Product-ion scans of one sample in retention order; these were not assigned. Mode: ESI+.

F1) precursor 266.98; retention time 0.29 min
mz,intensity
198.93,119
200.95,109
216.94,160
218.96,175
230.95,81
234.95,999
235.95,56
236.96,137
238.93,60
238.95,62
246.93,55
248.97,348
252.96,339
258.94,59

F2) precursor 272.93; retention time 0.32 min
mz,intensity
198.93,41
216.94,127
234.95,999
252.96,387

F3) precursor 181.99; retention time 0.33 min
mz,intensity
84.96,83
97.97,91
113.96,88
131.97,127
133.98,392
134.94,84
138.96,180
142.98,409
152.95,138
156.97,296
158.97,88
170.96,113
174.98,999
176.98,619

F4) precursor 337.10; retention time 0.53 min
mz,intensity
258.89,76
272.89,87
276.91,366
290.90,148
291.90,74
294.92,999
295.92,252
296.92,119
297.90,114
308.91,376
312.93,637
313.93,99
331.22,81
337.10,244

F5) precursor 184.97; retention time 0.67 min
mz,intensity
84.96,102
97.97,108
103.99,71
124.97,98
131.97,84
133.98,714
138.96,73
142.98,999
143.48,157
143.98,105
156.97,281
172.97,112
174.98,789
184.97,134

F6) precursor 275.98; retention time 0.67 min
mz,intensity
198.93,52
216.94,138
234.95,999
235.95,86
236.95,75
252.96,334

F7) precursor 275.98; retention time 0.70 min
mz,intensity
198.93,69
216.94,130
234.95,999
235.95,91
236.95,71
252.96,343

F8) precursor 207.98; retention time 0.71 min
mz,intensity
84.96,92
120.95,75
122.97,44
138.96,125
156.97,267
158.99,73
174.98,999
175.98,41
176.98,64
184.97,300
192.96,43
192.99,72

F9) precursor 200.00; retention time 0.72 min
mz,intensity
106.99,68
120.95,45
125.00,65
138.96,123
140.96,87
156.97,286
158.97,141
170.96,43
174.98,999
175.98,106
176.98,739
192.98,108
194.99,220

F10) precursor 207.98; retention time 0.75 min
mz,intensity
84.96,95
102.97,54
120.95,44
138.96,147
140.98,54
156.97,328
158.99,80
166.96,61
174.98,999
175.99,56
176.98,79
184.97,432
193.00,60

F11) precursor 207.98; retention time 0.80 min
mz,intensity
84.96,139
120.95,42
122.97,47
138.96,161
140.98,60
156.97,310
158.99,80
174.98,999
176.98,86
184.97,276
193.00,76
202.98,55

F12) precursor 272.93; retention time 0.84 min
mz,intensity
198.93,81
216.94,122
234.95,999
252.96,368

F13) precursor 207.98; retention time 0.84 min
mz,intensity
84.96,125
138.96,180
156.97,348
158.99,63
174.98,999
175.98,46
176.98,92
184.97,371
192.99,50
202.98,62

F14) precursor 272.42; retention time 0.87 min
mz,intensity
198.93,42
216.94,114
234.95,999
252.96,340
269.92,44

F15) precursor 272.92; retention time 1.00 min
mz,intensity
198.93,86
216.94,147
234.95,999
252.96,351

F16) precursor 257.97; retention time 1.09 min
mz,intensity
158.93,60
198.93,58
212.92,41
216.94,100
230.93,60
234.95,999
235.95,78
236.95,101
248.94,91
252.96,357
254.96,56

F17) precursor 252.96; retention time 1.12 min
mz,intensity
198.93,70
216.94,123
234.95,999
235.95,63
236.95,54
248.94,42
252.96,395

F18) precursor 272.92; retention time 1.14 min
mz,intensity
198.93,53
216.94,122
234.95,999
252.96,435
269.92,41

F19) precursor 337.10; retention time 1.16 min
mz,intensity
258.90,98
276.91,283
290.89,206
294.92,999
295.92,183
296.91,96
297.90,111
299.90,164
308.91,259
310.91,81
312.93,730
313.93,195
314.93,106
337.10,185

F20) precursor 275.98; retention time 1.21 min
mz,intensity
198.93,84
216.94,145
234.95,999
235.95,114
236.95,70
252.96,317

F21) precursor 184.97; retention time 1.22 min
mz,intensity
84.96,69
113.96,84
124.97,74
133.98,760
134.48,69
134.94,74
138.97,96
142.98,999
143.49,129
156.97,188
170.96,64
172.97,89
174.98,725
184.97,146

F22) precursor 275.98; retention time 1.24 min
mz,intensity
198.93,72
216.94,140
234.95,999
235.95,93
236.95,62
252.96,354

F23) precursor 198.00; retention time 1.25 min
mz,intensity
120.95,47
125.00,45
138.96,132
140.96,47
156.97,290
158.97,121
174.98,999
175.98,60
176.98,448
192.98,60
194.99,205

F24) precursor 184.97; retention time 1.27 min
mz,intensity
84.96,87
97.97,93
115.97,87
124.97,162
133.98,493
134.48,90
138.96,96
142.98,999
143.48,132
143.98,87
156.97,234
172.97,100
174.98,707
184.97,120

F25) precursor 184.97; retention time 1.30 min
mz,intensity
84.96,95
113.96,145
124.97,141
133.98,427
134.48,116
138.96,145
142.98,999
143.48,103
143.98,102
156.97,335
158.99,126
172.97,102
174.98,859
184.97,136

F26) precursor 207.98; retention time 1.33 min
mz,intensity
84.96,152
104.96,68
120.95,53
138.96,201
140.98,77
142.98,44
156.97,356
158.99,126
166.96,42
174.98,999
176.98,58
182.98,50
184.97,337
192.99,47

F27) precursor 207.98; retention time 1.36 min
mz,intensity
84.96,153
102.97,53
122.97,42
138.96,137
156.97,291
158.99,100
166.96,56
174.98,999
176.98,93
184.97,466

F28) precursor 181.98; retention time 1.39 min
mz,intensity
84.96,69
97.97,242
113.96,182
120.95,84
131.97,65
133.98,289
134.94,104
138.96,160
142.98,257
156.97,197
158.97,73
170.96,128
174.98,999
176.98,405

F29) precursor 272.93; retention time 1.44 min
mz,intensity
198.93,83
216.94,194
234.95,999
252.96,353
269.92,49

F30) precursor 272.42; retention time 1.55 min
mz,intensity
198.93,95
216.94,135
230.93,48
234.95,999
252.96,247
269.92,46

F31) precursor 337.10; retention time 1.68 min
mz,intensity
276.91,302
288.89,59
290.90,152
294.92,999
295.91,169
296.92,95
297.89,72
299.90,98
308.91,260
310.91,64
312.93,610
313.93,112
314.93,111
337.10,218

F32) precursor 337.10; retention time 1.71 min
mz,intensity
248.94,105
269.92,130
272.89,97
276.91,291
290.89,313
294.92,999
295.92,141
296.91,89
306.90,129
308.91,304
312.93,640
313.93,100
317.94,117
337.10,284

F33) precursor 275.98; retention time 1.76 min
mz,intensity
198.93,74
216.94,144
234.95,999
235.95,71
236.95,49
252.96,325

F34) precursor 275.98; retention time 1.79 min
mz,intensity
198.93,87
216.94,116
234.95,999
235.95,88
236.95,73
252.96,311

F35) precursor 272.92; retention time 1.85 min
mz,intensity
198.93,81
216.94,120
234.95,999
252.96,335
260.91,40

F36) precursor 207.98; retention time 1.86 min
mz,intensity
84.96,117
104.96,57
120.95,62
138.96,159
140.98,79
156.97,336
158.99,59
166.96,53
174.98,999
175.99,50
176.98,69
184.97,381
193.00,42

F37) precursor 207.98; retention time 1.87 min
mz,intensity
84.96,135
120.95,75
122.97,53
138.96,126
156.97,218
158.99,115
166.96,45
174.98,999
176.98,82
184.97,310
193.00,77
202.98,50

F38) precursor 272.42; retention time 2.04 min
mz,intensity
84.96,42
198.93,71
216.94,101
234.95,999
248.94,43
252.96,436

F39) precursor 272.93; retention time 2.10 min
mz,intensity
198.93,75
216.94,116
234.95,999
252.96,370
269.92,56

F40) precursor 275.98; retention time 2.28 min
mz,intensity
198.93,66
216.94,128
234.95,999
235.95,84
236.95,53
252.96,359

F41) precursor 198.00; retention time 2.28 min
mz,intensity
120.95,51
125.00,48
138.96,95
140.96,64
156.97,243
158.97,108
174.98,999
176.98,451
192.98,131
194.99,108

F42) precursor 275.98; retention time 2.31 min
mz,intensity
198.93,83
216.94,123
234.95,999
235.95,100
236.95,54
252.96,295
253.96,42

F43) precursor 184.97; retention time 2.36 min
mz,intensity
84.96,126
97.97,108
113.96,135
115.97,140
124.98,153
133.98,606
134.48,118
134.98,109
138.96,116
142.98,999
143.48,103
156.97,176
172.97,206
174.98,655

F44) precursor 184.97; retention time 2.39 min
mz,intensity
113.96,63
115.97,90
124.97,125
133.98,500
134.48,93
134.98,67
138.96,74
142.98,999
143.48,88
156.97,176
170.96,68
172.97,159
174.98,617
184.97,129

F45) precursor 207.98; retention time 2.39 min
mz,intensity
84.96,166
120.95,68
138.96,121
140.98,44
156.97,338
158.99,111
166.96,42
174.98,999
176.98,48
184.97,322
200.95,44

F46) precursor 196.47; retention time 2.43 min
mz,intensity
107.05,63
120.95,84
135.04,115
138.96,167
156.97,270
174.98,999
176.98,111
192.98,83

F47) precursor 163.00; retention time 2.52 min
mz,intensity
124.97,108
133.98,516
134.48,104
134.94,66
142.98,999
143.98,138

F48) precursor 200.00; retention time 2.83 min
mz,intensity
106.99,41
120.95,52
125.00,93
138.96,131
140.96,85
156.97,177
158.97,283
174.98,999
175.98,64
176.98,619
177.98,60
192.98,95
194.99,208

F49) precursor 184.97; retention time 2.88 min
mz,intensity
84.96,109
97.97,99
113.96,96
115.97,113
124.97,166
131.97,98
133.98,699
138.96,148
142.98,999
143.48,110
156.97,235
158.99,114
174.98,777
184.97,103

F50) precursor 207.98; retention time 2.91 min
mz,intensity
84.96,205
120.95,47
122.97,53
138.96,187
140.98,61
156.97,249
158.99,139
174.98,999
175.98,56
176.98,76
184.97,345

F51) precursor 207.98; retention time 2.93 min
mz,intensity
84.96,220
104.96,42
122.97,93
138.96,132
140.98,52
156.97,321
158.99,55
174.98,999
175.98,48
176.98,75
184.97,271
193.00,73

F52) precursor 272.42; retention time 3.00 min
mz,intensity
198.93,74
216.94,148
234.95,999
252.96,420
269.92,53
270.92,40

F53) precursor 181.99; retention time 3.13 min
mz,intensity
97.97,78
102.97,114
113.96,110
120.95,122
133.98,235
134.94,95
138.96,128
142.98,310
156.97,345
157.98,77
158.97,163
172.97,70
174.98,999
176.98,387

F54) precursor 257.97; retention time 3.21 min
mz,intensity
198.93,97
216.94,140
230.93,47
234.95,999
235.95,54
236.95,77
248.94,60
252.96,410
253.96,52
254.96,107

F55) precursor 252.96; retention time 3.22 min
mz,intensity
198.93,99
212.94,46
216.94,144
230.93,57
232.93,81
234.95,999
235.95,72
236.95,70
239.93,104
248.94,97
252.96,438

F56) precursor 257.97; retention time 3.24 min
mz,intensity
84.96,42
176.94,69
194.95,57
198.93,75
212.92,46
216.94,132
230.93,45
234.95,999
235.95,90
236.95,81
248.94,79
252.96,448
253.96,46
254.95,82

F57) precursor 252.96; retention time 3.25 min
mz,intensity
174.99,46
198.93,63
212.94,41
216.94,152
230.93,76
232.93,76
234.95,999
235.95,75
236.95,90
239.93,68
248.94,52
252.96,394

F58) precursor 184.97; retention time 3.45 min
mz,intensity
84.96,107
97.97,130
118.94,101
124.97,196
133.98,417
134.94,75
138.97,97
142.98,999
143.98,103
156.97,223
163.96,84
172.97,152
174.98,641
184.97,107

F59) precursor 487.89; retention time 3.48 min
mz,intensity
332.86,68
350.88,128
368.89,532
369.88,132
370.88,112
386.89,127
410.84,223
428.85,999
429.85,237
430.85,123
446.86,753
447.86,148
448.86,120
464.87,172

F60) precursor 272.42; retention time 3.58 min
mz,intensity
198.93,84
216.94,113
234.95,999
252.96,283
269.91,40

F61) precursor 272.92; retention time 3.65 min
mz,intensity
84.96,41
198.93,54
216.94,157
234.95,999
252.96,386
269.92,63

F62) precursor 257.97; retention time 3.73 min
mz,intensity
142.98,40
158.93,41
176.94,43
198.93,108
212.92,43
216.94,105
230.93,53
234.95,999
235.95,61
236.95,113
248.94,58
252.96,305
253.95,51
254.96,93

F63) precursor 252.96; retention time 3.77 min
mz,intensity
158.93,90
174.98,101
176.94,76
198.93,65
201.95,59
216.94,147
230.93,216
232.93,162
234.95,999
235.95,124
236.95,107
239.93,109
248.94,120
252.96,383

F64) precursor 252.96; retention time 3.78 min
mz,intensity
84.96,67
158.93,64
172.97,91
212.94,65
216.94,170
230.93,141
232.93,67
233.43,97
233.93,66
234.95,999
235.95,125
236.95,97
239.93,162
252.96,446

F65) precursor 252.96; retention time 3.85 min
mz,intensity
172.96,68
194.95,67
198.93,105
200.94,101
230.93,106
232.93,121
233.44,122
234.95,999
235.95,144
236.95,170
239.93,106
240.43,54
248.94,172
252.96,458

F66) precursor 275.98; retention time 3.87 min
mz,intensity
198.93,60
216.94,117
234.95,999
235.95,84
236.95,63
252.96,342

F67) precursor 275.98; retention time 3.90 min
mz,intensity
198.93,85
216.94,120
234.95,999
235.95,74
236.95,65
252.96,284

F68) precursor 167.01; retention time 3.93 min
mz,intensity
84.96,999
102.97,174
120.98,67
133.98,58
142.98,122

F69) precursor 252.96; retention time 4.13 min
mz,intensity
84.96,56
158.93,61
176.94,80
205.95,59
212.94,114
214.92,55
216.94,131
230.93,90
232.93,338
234.95,999
239.94,85
248.94,208
250.94,61
252.96,325

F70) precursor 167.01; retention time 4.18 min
mz,intensity
84.96,999
102.97,223
120.98,100
133.98,110
142.98,145

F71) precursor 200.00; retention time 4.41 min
mz,intensity
106.99,58
120.95,55
125.00,100
138.96,138
140.96,139
156.97,278
158.97,133
174.98,999
175.98,88
176.98,774
192.99,85
194.99,279
199.99,40

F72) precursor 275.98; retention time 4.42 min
mz,intensity
198.93,101
216.94,136
234.95,999
235.95,112
236.95,66
252.96,363

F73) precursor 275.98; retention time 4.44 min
mz,intensity
198.93,65
216.94,122
234.95,999
235.95,81
236.95,69
252.96,344

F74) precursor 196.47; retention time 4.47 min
mz,intensity
107.05,106
120.95,86
135.04,96
138.96,154
156.97,258
170.96,51
174.98,999
176.98,101
192.99,75

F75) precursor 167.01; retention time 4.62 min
mz,intensity
84.96,999
102.97,249
120.98,61
142.98,128

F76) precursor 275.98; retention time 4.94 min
mz,intensity
198.93,82
216.94,115
234.95,999
235.95,79
236.95,86
252.96,378

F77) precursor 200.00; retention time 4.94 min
mz,intensity
106.99,113
138.96,125
140.96,87
150.96,41
156.97,196
158.97,245
174.98,999
175.98,44
176.98,738
192.99,99
194.99,295

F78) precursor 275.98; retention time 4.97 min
mz,intensity
198.93,100
216.94,153
234.95,999
235.95,79
236.95,71
252.96,380
253.96,47

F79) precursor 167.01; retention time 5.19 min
mz,intensity
84.96,999
102.97,220
120.98,69
133.98,89
142.98,151

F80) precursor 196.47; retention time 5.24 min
mz,intensity
106.99,51
107.05,165
108.06,50
135.04,265
138.96,98
156.97,202
174.98,999
175.97,55
176.98,56
192.98,120

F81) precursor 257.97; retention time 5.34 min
mz,intensity
158.93,68
176.94,130
194.95,119
198.93,137
212.92,104
216.94,114
230.93,127
234.95,999
235.95,75
236.95,161
248.94,135
250.94,63
252.96,497
254.96,138

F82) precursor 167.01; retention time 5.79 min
mz,intensity
84.96,999
102.97,176
120.98,56
133.98,83
142.98,115

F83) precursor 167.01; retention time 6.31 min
mz,intensity
84.96,999
102.97,181
120.98,60
133.98,150
142.98,77

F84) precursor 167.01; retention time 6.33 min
mz,intensity
84.96,999
102.97,220
120.98,113
133.98,74
142.98,72

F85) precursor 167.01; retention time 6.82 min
mz,intensity
84.96,999
102.97,144
120.98,41
133.98,85
142.98,124

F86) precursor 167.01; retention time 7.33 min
mz,intensity
84.96,999
102.97,210
120.98,53
124.97,52
133.98,49
142.99,133

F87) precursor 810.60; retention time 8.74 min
mz,intensity
86.10,54
146.98,186
184.07,999
208.00,163
605.55,78
627.53,140
628.54,64
751.53,86
752.53,40
808.59,42
810.60,187

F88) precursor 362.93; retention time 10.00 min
mz,intensity
90.98,999
158.96,570
184.89,50
226.95,251
300.89,75

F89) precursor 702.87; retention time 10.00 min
mz,intensity
90.98,115
158.96,165
226.95,999
294.94,67
362.93,101
430.91,53

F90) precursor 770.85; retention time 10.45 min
mz,intensity
158.96,178
226.95,999
265.97,46
294.94,85
362.93,265
430.91,123

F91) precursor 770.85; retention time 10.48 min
mz,intensity
90.97,46
158.96,149
226.95,999
227.96,41
294.94,62
362.93,163
430.91,130

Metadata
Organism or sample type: Mus musculus
MS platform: impact
Preparation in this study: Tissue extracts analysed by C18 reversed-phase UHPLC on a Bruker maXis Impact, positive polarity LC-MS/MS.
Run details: material: uterus; method: C18 RP-UHPLC positive maXis Impact
